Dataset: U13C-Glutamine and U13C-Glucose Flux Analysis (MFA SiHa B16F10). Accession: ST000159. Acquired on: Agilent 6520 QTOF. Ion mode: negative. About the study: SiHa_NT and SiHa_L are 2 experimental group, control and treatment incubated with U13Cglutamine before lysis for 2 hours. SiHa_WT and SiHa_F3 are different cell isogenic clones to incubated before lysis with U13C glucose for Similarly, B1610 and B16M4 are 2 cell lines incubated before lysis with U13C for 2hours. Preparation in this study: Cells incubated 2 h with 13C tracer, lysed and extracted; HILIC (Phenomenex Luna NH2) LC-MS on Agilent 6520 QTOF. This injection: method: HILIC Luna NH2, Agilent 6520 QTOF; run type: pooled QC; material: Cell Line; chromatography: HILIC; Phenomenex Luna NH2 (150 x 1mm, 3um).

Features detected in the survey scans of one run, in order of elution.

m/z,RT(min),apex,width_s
746.508,8.06,2.3e3,43
772.517,8.06,1.8e3,39
764.531,8.06,1.3e3,9
361.136,8.06,1.2e3,19
276.052,8.08,1.6e3,12
147.064,8.08,1.5e3,35
229.158,8.08,1.4e3,10
839.558,8.09,2.8e3,67
393.137,8.09,1.4e3,12
345.087,8.11,1.7e3,5
321.104,8.11,1.5e3,35
407.152,8.11,1.2e3,16
747.511,8.13,1.3e3,40
909.601,8.14,1.6e3,55
848.551,8.18,1.8e3,21
220.062,8.18,1.7e3,30
773.524,8.18,1.2e3,38
419.955,8.19,2.1e3,33
258.918,8.19,1.5e3,8
285.044,8.19,1.3e3,18
624.067,8.21,1.6e3,19
734.494,8.21,1.6e3,49
385.086,8.23,1.4e3,36
521.032,8.26,3.9e3,29
401.946,8.26,1.3e3,49
815.552,8.26,1.2e3,24
501.048,8.28,1.9e3,24
537.005,8.28,1.9e3,23
624.062,8.28,1.8e3,24
771.061,8.28,1.4e3,22
374.036,8.28,1.3e3,18
272.098,8.29,1.3e3,54
275.105,8.31,2.0e3,11
749.080,8.31,1.9e3,19
824.546,8.31,1.8e3,29
79.956,8.31,1.6e3,38
434.125,8.33,1.7e3,42
850.558,8.34,1.3e3,36
363.090,8.34,1.2e3,24
134.059,8.36,2.4e3,36
194.904,8.36,2.0e3,38
500.051,8.36,1.5e3,22
258.918,8.38,1.5e3,10
316.112,8.38,1.4e3,8
147.060,8.38,1.2e3,4
265.045,8.41,3.6e3,30
273.000,8.41,1.8e3,10
141.015,8.41,1.5e3,14
263.002,8.41,1.4e3,36
701.529,8.43,3.5e3,63
292.015,8.43,1.4e3,16
288.973,8.43,1.2e3,29
417.998,8.44,1.2e3,47
260.074,8.46,1.2e3,10
281.017,8.48,1.4e3,25
265.043,8.49,3.7e3,8
265.143,8.51,2.4e3,46
196.025,8.53,2.0e3,25
172.056,8.54,1.8e3,8
307.095,8.54,1.4e3,6
800.544,8.56,3.3e3,51
248.970,8.56,2.6e3,61
300.107,8.56,1.2e3,6
727.545,8.58,2.2e3,44
285.042,8.58,1.2e3,15
750.542,8.59,3.3e3,64
776.553,8.59,2.8e3,63
304.131,8.59,1.2e3,11
313.046,8.61,1.9e3,19
304.062,8.61,1.2e3,13
726.542,8.63,3.9e3,76
300.001,8.63,1.2e3,22
362.146,8.64,1.7e3,12
324.042,8.64,1.2e3,23
259.091,8.66,2.7e3,17
307.093,8.66,2.4e3,15
751.545,8.66,2.0e3,67
187.105,8.66,1.4e3,36
331.116,8.66,1.3e3,25
172.058,8.68,2.1e3,12
281.075,8.68,1.4e3,18
323.142,8.69,3.1e3,15
140.030,8.69,1.3e3,26
826.556,8.71,1.4e3,76
318.131,8.71,1.2e3,5
444.126,8.71,1.2e3,10
730.545,8.71,1.2e3,83
304.059,8.74,1.5e3,12
288.067,8.76,1.9e3,15
120.044,8.76,1.2e3,49
574.494,8.78,2.1e3,41
146.060,8.78,1.9e3,16
221.103,8.78,1.2e3,12
778.578,8.79,1.3e3,24
389.119,8.81,1.6e3,10
124.995,8.83,1.9e3,17
389.125,8.83,1.6e3,9
181.963,8.83,1.2e3,10
805.607,8.83,1.2e3,63
258.919,8.84,2.2e3,10
